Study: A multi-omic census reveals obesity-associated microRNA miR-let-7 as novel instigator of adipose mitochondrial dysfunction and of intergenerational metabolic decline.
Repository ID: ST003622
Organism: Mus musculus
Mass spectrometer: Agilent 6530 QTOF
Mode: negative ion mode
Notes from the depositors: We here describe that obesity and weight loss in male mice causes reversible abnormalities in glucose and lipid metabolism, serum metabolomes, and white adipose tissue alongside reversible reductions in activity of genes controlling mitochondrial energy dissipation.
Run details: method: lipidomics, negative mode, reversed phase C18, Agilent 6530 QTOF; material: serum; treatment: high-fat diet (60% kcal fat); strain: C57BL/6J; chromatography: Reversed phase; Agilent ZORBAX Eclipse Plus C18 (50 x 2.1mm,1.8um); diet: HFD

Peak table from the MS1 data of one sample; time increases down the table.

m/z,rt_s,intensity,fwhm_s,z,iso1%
918.557,298,1.4e3,6,-,-
1186.569,298,1.2e3,6,-,-
994.579,298,1.9e3,6,1,57
1022.563,298,1.6e3,8,1,58
1052.579,298,1.5e3,8,-,-
1104.570,298,1.4e3,7,1,58
971.582,299,2.6e3,8,1,45
702.547,299,2.2e3,5,-,-
1030.581,299,1.2e3,7,-,-
171.100,299,2.1e3,7,-,-
197.054,299,2.1e3,25,-,-
1110.584,299,2.0e3,8,1,56
439.382,299,1.6e3,18,-,-
217.166,299,1.1e3,5,-,-
269.249,300,2.3e3,21,-,-
241.221,300,2.0e3,18,-,-
209.008,300,1.4e3,13,-,-
276.997,300,1.8e3,5,-,-
551.033,300,1.5e3,4,-,-
309.182,301,1.8e3,8,-,-
538.485,301,1.5e3,6,-,-
627.022,301,1.3e3,6,-,-
852.575,301,3.2e3,7,1,54
422.132,301,2.6e3,7,-,-
225.010,301,2.4e3,10,-,-
285.185,301,1.5e3,17,-,-
59.080,302,3.4e3,3,-,-
254.225,302,1.1e3,16,-,-
269.096,302,2.0e3,11,-,-
571.514,302,1.9e3,6,-,-
121.035,302,1.6e3,18,-,-
726.938,302,1.3e3,4,2,70
430.160,302,1.2e3,4,-,-
457.001,302,1.2e3,9,-,-
1062.584,303,2.5e3,3,1,53
577.449,303,1.9e3,8,1,44
288.019,303,1.4e3,10,-,-
1056.568,303,2.1e3,3,1,59
353.211,303,1.8e3,22,-,-
203.034,303,1.7e3,12,-,-
157.090,303,1.1e3,10,-,-
1138.571,303,1.1e3,3,1,81
568.495,304,2.6e3,7,1,43
155.008,304,2.6e3,8,-,-
176.059,305,1.4e3,6,-,-
916.578,305,1.4e3,4,1,34
694.484,305,1.4e3,3,1,50
897.585,305,1.1e3,10,-,-
1656.134,305,2.2e3,5,1,95
821.570,305,1.2e3,3,-,-
337.238,306,3.3e3,29,-,-
135.034,306,2.0e3,17,-,-
449.153,306,1.5e3,26,1,35
195.051,306,1.2e3,5,-,-
288.023,307,1.1e3,3,-,-
236.975,307,2.0e3,15,-,-
810.514,308,2.8e3,4,1,63
830.575,308,1.4e3,12,1,68
176.061,308,1.4e3,15,-,-
845.572,309,1.2e3,5,-,-
104.038,309,1.1e3,30,-,-
489.277,310,1.4e3,4,-,-
784.591,310,1.4e3,7,1,68
724.573,310,1.3e3,7,-,-
778.543,310,2.0e3,9,1,50
1670.129,310,1.9e3,5,1,106
728.561,310,1.7e3,7,1,43
854.571,310,1.3e3,7,-,-
901.594,311,2.8e3,12,-,-
873.587,311,1.2e3,7,-,-
856.573,311,1.1e3,6,-,-
804.573,311,3.4e3,7,1,49
700.572,311,2.1e3,7,1,46
269.247,312,1.3e3,3,-,-
421.332,313,2.1e3,11,1,32
999.569,313,1.3e3,8,-,-
1022.567,313,1.2e3,10,-,-
780.553,314,1.1e3,7,1,67
1005.586,314,1.6e3,7,-,-
309.186,314,1.5e3,16,-,-
998.566,315,2.4e3,9,-,-
804.584,315,1.8e3,4,-,-
1028.583,315,1.1e3,9,1,64
269.098,315,1.7e3,4,-,-
712.572,315,1.6e3,6,1,38
1004.582,316,2.7e3,7,-,-
155.006,316,2.6e3,46,-,-
725.565,316,1.5e3,11,1,46
772.594,316,1.3e3,7,1,64
896.571,317,2.6e3,11,-,-
594.512,317,2.6e3,6,1,41
902.600,317,1.5e3,16,-,-
872.595,317,2.3e3,17,-,-
447.349,317,2.2e3,4,1,33
285.184,317,1.2e3,5,-,-
655.531,318,2.9e3,6,1,63
197.054,318,2.0e3,5,-,-
1000.581,318,1.8e3,14,-,-
195.091,318,1.2e3,6,-,-
1626.157,318,2.0e3,12,1,71
